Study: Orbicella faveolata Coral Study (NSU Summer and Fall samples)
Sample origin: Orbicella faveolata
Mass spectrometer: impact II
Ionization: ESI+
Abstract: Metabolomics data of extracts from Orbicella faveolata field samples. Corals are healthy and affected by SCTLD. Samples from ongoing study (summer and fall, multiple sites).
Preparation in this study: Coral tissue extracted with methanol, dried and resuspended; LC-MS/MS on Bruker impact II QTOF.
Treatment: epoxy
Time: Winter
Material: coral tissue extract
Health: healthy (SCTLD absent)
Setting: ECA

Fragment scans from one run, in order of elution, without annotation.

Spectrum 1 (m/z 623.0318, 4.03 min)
m/e, int
623.030, 9999
540.008, 8163
393.971, 4887
477.992, 4070
475.996, 2909
413.977, 2502
351.960, 2034
289.944, 1920

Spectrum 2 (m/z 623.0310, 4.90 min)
m/e, int
623.032, 9999
540.006, 6996
393.973, 4107
477.987, 3355

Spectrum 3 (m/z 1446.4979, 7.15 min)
m/e, int
1446.496, 9999
136.076, 2722
1441.493, 2188
249.123, 1311

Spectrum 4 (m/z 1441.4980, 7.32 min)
m/e, int
1441.498, 9999
1436.162, 1021
136.074, 780

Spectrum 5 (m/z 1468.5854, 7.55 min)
m/e, int
1468.581, 9999
301.151, 2561
244.129, 2502
1393.544, 1031
1393.883, 937
1393.214, 696
1394.214, 597
1394.548, 581
136.076, 563
1462.582, 557
322.177, 362
302.153, 299

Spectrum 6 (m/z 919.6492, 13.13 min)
m/e, int
482.360, 9999
104.107, 4050
483.363, 2430
184.074, 362
484.366, 311

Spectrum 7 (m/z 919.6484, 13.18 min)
m/e, int
482.360, 9999
104.107, 5200
483.363, 2685
184.073, 386
484.366, 326
105.111, 214

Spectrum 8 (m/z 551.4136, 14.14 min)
m/e, int
236.149, 9999
551.411, 2101
184.072, 1820
237.152, 1028
144.102, 506
367.321, 393
532.395, 285
95.086, 228
162.111, 208

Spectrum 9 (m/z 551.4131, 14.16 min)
m/e, int
236.148, 9999
184.073, 2064
551.412, 1999
237.152, 1103
144.102, 478
367.318, 335
86.096, 266
106.050, 226
88.039, 226
91.054, 214

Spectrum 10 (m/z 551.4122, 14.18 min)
m/e, int
236.149, 9999
551.410, 2469
184.073, 1711
237.151, 1011
144.101, 562
104.106, 327
367.319, 273
532.399, 238
86.096, 237

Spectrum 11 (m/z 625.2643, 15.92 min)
m/e, int
625.263, 9999
538.256, 1461
451.213, 1075
565.243, 958
466.235, 902
465.229, 652
493.259, 643
184.073, 597
452.215, 550
503.246, 526
566.248, 511
521.255, 484
494.261, 475
539.262, 458
523.231, 413

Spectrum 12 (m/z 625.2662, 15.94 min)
m/e, int
625.262, 9999
538.255, 1557
451.212, 976
466.234, 954
565.244, 823
521.254, 731
184.073, 720
493.259, 662
539.259, 566
465.227, 528
452.217, 474
492.216, 464
503.243, 419
494.264, 341

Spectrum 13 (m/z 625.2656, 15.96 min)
m/e, int
625.263, 9999
538.257, 1485
565.244, 1084
466.236, 1011
451.213, 913
465.229, 735
184.074, 704
493.258, 673
521.254, 557
539.260, 542
503.241, 422
492.215, 395
452.219, 391
566.249, 387
523.236, 370
494.264, 344
537.248, 287
547.235, 266

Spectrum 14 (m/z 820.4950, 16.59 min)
m/e, int
184.073, 9999
277.180, 1981
820.494, 1765
617.477, 865
185.076, 524
618.482, 369
341.305, 338
818.599, 324
278.183, 303
351.217, 301
249.185, 204

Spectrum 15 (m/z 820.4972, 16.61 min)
m/e, int
184.073, 9999
277.180, 1910
820.493, 1443
617.476, 801
185.076, 560
341.304, 333
278.183, 289
818.595, 286
618.479, 283
351.217, 233

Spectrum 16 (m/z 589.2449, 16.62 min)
m/e, int
589.243, 9999
533.254, 2832
529.222, 1836
530.229, 1098
485.236, 1020
505.221, 505
460.223, 467

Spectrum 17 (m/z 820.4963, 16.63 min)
m/e, int
184.073, 9999
277.179, 1776
820.495, 1483
617.477, 662
185.077, 475
818.597, 309
278.183, 305
341.304, 287
618.480, 258
635.486, 201

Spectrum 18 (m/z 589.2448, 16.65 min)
m/e, int
589.242, 9999
533.254, 1633
530.229, 1256
529.224, 1210
485.233, 846
471.218, 353
486.237, 341
505.221, 333
531.231, 320

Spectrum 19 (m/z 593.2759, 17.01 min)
m/e, int
593.274, 9999
533.254, 3244
534.258, 967
184.072, 539

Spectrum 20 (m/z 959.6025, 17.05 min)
m/e, int
535.269, 9999
536.272, 3547
533.254, 1660
534.256, 616
537.275, 489

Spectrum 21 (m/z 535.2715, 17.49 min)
m/e, int
535.270, 9999
447.217, 1161
435.255, 981
507.275, 881
533.253, 608

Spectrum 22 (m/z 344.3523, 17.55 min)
m/e, int
344.351, 9999
74.060, 2534

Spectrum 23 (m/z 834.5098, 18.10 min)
m/e, int
184.073, 9999
277.179, 4138
834.509, 1902
137.059, 906
278.183, 829
249.184, 800
617.475, 538
649.499, 531
802.480, 480
185.076, 458
231.174, 388
364.210, 302
832.578, 278
124.999, 256
650.504, 247
341.305, 245
86.096, 227
618.477, 211
104.107, 203
203.179, 202

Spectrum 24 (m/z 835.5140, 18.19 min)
m/e, int
184.073, 9999
277.179, 6557
137.059, 1473
835.511, 1322
278.182, 1307
249.184, 1263
617.473, 792
649.500, 684
802.483, 671
231.174, 654
185.075, 604
341.303, 379
803.485, 367
650.501, 366
86.096, 350
618.481, 316
111.044, 311
351.215, 301
124.999, 297
364.210, 293
203.179, 278
104.107, 227
250.189, 202

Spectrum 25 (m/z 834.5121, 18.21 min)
m/e, int
184.073, 9999
277.179, 6469
834.508, 3003
249.184, 1351
137.059, 1321
278.182, 1042
617.476, 835
649.499, 758
802.480, 686
231.174, 574
341.303, 483
185.076, 427
364.210, 367
650.503, 355
618.479, 350
86.097, 322
203.179, 317
832.580, 285
803.486, 269
111.044, 256
351.214, 241
124.999, 236
104.107, 215

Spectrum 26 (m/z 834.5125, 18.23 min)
m/e, int
184.072, 9999
277.179, 4909
834.508, 2060
137.059, 998
249.184, 864
278.182, 732
617.474, 574
649.500, 524
802.482, 482
231.174, 456
185.076, 361
86.096, 330
832.580, 306
364.211, 283
341.305, 276
124.999, 269
803.484, 242
650.501, 216
618.478, 206

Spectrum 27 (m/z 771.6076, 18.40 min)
m/e, int
184.073, 9999
185.076, 1136
769.589, 1063
768.585, 965
86.096, 449
124.999, 393
186.077, 247

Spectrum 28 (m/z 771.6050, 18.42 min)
m/e, int
184.072, 9999
769.589, 1127
185.076, 1100
768.584, 991
86.096, 441
124.999, 393
186.077, 277

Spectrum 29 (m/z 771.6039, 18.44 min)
m/e, int
184.073, 9999
769.589, 1127
185.076, 1090
768.584, 1055
86.096, 458
125.000, 373
186.077, 265

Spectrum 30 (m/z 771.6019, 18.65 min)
m/e, int
184.073, 9999
185.076, 1112
769.589, 1023
768.585, 941
86.096, 460
125.000, 404
186.077, 290
